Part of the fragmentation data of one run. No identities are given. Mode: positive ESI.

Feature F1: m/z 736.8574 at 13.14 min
158.9640:15|221.0877:3|226.9505:100|227.2286:2|227.9511:7|228.9418:2|242.9225:4|294.9394:10|295.9386:3|362.9284:33|363.9383:3|364.9201:4|378.8588:2|430.9143:32|431.9095:6|465.2169:3|472.9103:3|498.8989:19|499.9087:3|502.8517:2|566.8945:17|567.8845:3|568.8840:3|569.8814:3|590.8320:3|634.8728:17|635.8867:9|636.8804:3|648.5221:2|670.0756:3|676.8774:3|696.5802:3|702.8647:23|703.8672:2|704.4126:2|706.8179:3

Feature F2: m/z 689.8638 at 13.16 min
135.0035:8|158.9633:21|200.9522:20|216.9165:11|226.9486:100|227.9512:9|268.9408:8|294.9388:10|336.9273:15|347.9703:11|362.9271:17|363.9270:10|404.9132:30|420.8859:18|430.9105:23|431.9178:8|433.7437:9|469.9443:9|472.9022:21|473.9132:14|497.2644:8|498.9006:25|535.4534:10|540.8893:14|541.9107:11|542.1609:8|566.8754:16|608.8782:20|609.8708:22|624.8777:9|647.5859:9|673.9007:9|676.8621:18|677.9105:9|679.9536:10|686.4403:13

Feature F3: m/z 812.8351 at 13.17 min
106.9494:13|158.9612:27|159.9692:11|200.9551:20|226.9501:100|242.9308:12|268.9373:12|294.9316:13|336.9272:37|362.9258:20|378.8978:15|401.9369:10|404.9147:71|404.9510:13|405.9102:18|420.9124:12|430.9154:22|431.2480:11|431.9240:16|444.8893:16|446.8980:16|472.8956:30|498.8898:11|540.8802:17|569.4040:10|582.8531:10|582.8858:11|608.8734:14|632.8433:12|702.8533:14|703.8657:12|718.8422:23|747.7996:11|770.8159:13|773.2036:12|786.8322:17

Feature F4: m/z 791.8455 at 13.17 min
158.9612:15|159.9642:5|161.8955:5|174.9357:5|200.9488:11|226.9505:100|227.1317:5|227.9560:7|228.9499:7|242.9246:5|296.9411:6|336.9216:10|362.9184:22|380.9014:11|425.0792:6|430.9145:18|431.3430:5|431.9175:9|432.9234:5|446.8896:6|473.9045:6|498.8987:5|540.8851:10|566.8846:13|567.8712:6|584.8752:5|608.8705:6|634.8785:9|672.4652:5|676.8953:6|702.8734:10|744.9343:5|770.8756:5|771.8152:5|774.7982:5|789.4693:5

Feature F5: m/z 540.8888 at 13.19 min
106.9520:3|108.9494:3|158.9630:17|159.9719:3|174.9355:5|182.0748:5|198.9645:5|200.9515:100|201.9519:6|202.8772:3|226.9504:27|228.9472:4|237.0794:5|238.9093:3|241.9055:3|242.9316:7|243.9403:2|245.9150:3|267.1198:4|288.9308:3|292.8989:2|298.9173:4|310.9319:6|312.9200:3|336.9274:8|339.2756:4|378.9075:4|387.1575:4|390.0214:3|408.9381:3|475.3360:3|495.2036:3|496.0720:3|525.8588:4|538.7703:6|539.2647:4

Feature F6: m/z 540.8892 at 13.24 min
106.9482:8|135.0064:6|158.9606:18|160.9758:9|174.9461:10|176.9771:7|197.9754:7|200.9519:100|201.9491:5|220.9408:15|224.9216:9|226.9530:21|242.9359:12|262.9218:7|266.9678:11|272.9418:6|288.8911:9|304.9213:7|307.9627:9|308.8959:7|310.9280:6|314.9273:7|332.8918:9|360.8863:7|364.9354:6|371.2086:5|372.9053:5|376.8472:9|382.1820:10|382.8281:5|400.8701:6|415.2742:7|438.2919:5|446.8453:5|454.8615:6|510.8764:9

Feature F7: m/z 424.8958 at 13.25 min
90.9759:10|158.9666:9|194.9371:9|209.9305:9|214.9136:11|220.9326:100|220.9682:10|221.0338:4|221.9342:8|222.9375:6|227.9485:6|232.9272:7|233.9215:7|238.9448:8|240.8789:7|242.9249:7|250.9369:6|261.9567:8|267.9043:8|279.1273:8|282.9072:14|288.0891:10|288.9192:18|289.9262:9|295.1888:9|335.1532:8|357.8632:9|377.1010:7|423.1902:5|423.3336:9

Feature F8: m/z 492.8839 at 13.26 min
90.9804:14|106.9479:6|158.9635:15|178.9571:8|188.9185:7|204.9603:7|220.9335:100|221.0457:8|221.9420:6|222.9265:7|224.9209:6|226.9371:6|227.9666:6|231.0085:6|236.9231:6|238.9389:8|239.9509:7|267.0092:7|276.8907:8|282.9050:14|288.9202:50|289.0255:9|290.9185:7|291.9269:6|318.7984:9|318.8681:7|328.8797:7|350.8805:15|352.1374:7|375.0902:6|402.8596:6|460.8303:6|462.8533:8|483.8652:6|490.3307:6|491.2962:7

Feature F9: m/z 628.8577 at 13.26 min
158.9622:21|217.9233:5|220.9344:20|226.9504:27|227.9605:6|228.9532:5|243.9247:5|277.1988:7|288.9220:100|289.0086:4|289.9276:15|290.9253:7|297.1204:5|304.8910:6|314.9440:6|330.9112:5|336.9247:5|346.8913:5|350.8874:5|352.9034:5|356.9104:15|357.9301:13|359.8915:6|418.8711:11|420.1294:6|424.9045:19|430.9180:5|448.8318:5|476.8601:5|486.8582:5|492.8370:5|530.8174:5|540.8834:5|550.8553:5|586.9474:6|598.8585:6

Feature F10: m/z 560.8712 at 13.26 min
90.9786:8|122.9293:8|140.1458:7|158.9647:22|159.0338:9|200.9500:8|204.9489:8|216.9270:7|220.9330:63|221.9369:13|224.9209:7|226.9498:15|228.9562:8|232.2807:8|238.9431:7|288.8361:9|288.9221:100|289.2955:7|289.9307:9|290.9335:7|291.9154:7|300.9163:9|318.8659:8|324.9323:7|332.9634:8|350.8834:20|354.8351:7|354.8839:9|407.8723:7|418.8796:12|444.8730:10|476.8558:8|506.8478:7|524.8187:7|528.8568:7|558.3276:8

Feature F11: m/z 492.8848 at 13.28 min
90.9824:17|158.9603:40|163.1135:14|177.9734:13|214.9182:12|214.9399:15|219.0412:15|220.9341:100|221.9399:11|226.9570:26|230.9390:20|232.9319:11|235.8645:15|250.9370:13|251.9436:13|256.9180:14|261.9635:12|275.1880:14|288.9185:79|289.9466:12|290.9336:11|292.1535:12|311.0008:13|317.8007:11|318.8695:17|338.8762:11|340.9199:12|356.9076:12|358.8918:19|366.9063:11|388.8158:13|440.8442:12|447.8037:11|482.8721:13|491.2434:12|491.3361:13

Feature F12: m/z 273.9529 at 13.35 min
60.0354:19|96.9277:20|99.9973:16|118.9442:20|126.9713:14|132.9237:15|140.9165:40|144.9285:14|146.9408:17|150.9507:16|156.8884:23|158.9254:100|159.9367:17|160.9257:18|163.0195:20|165.9701:16|170.9579:24|172.9333:15|176.9356:18|178.8933:24|186.9207:43|186.9488:18|187.9106:20|192.9058:15|192.9445:36|194.9426:17|197.9077:15|204.9319:18|210.9439:13|212.9418:14|214.9133:17|221.9402:20|226.9641:15|228.9563:18|250.9433:21|255.1507:18

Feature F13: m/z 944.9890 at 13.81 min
135.0545:74|468.9230:47|652.8046:50|666.8576:49|677.7455:61|791.7981:40|814.6973:54|830.7432:80|837.9460:40|858.9359:50|866.5818:67|871.3925:24|944.9764:100

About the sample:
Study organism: Scleractinia
Mass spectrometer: maXis
Preparation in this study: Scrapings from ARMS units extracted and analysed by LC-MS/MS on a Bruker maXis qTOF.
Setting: coral reef with pH gradient, Papua New Guinea
Material: ARMS unit scrapings
Method: maXis qTOF LC-MS
Dataset: Papua New Guinea pH gradient ARMS
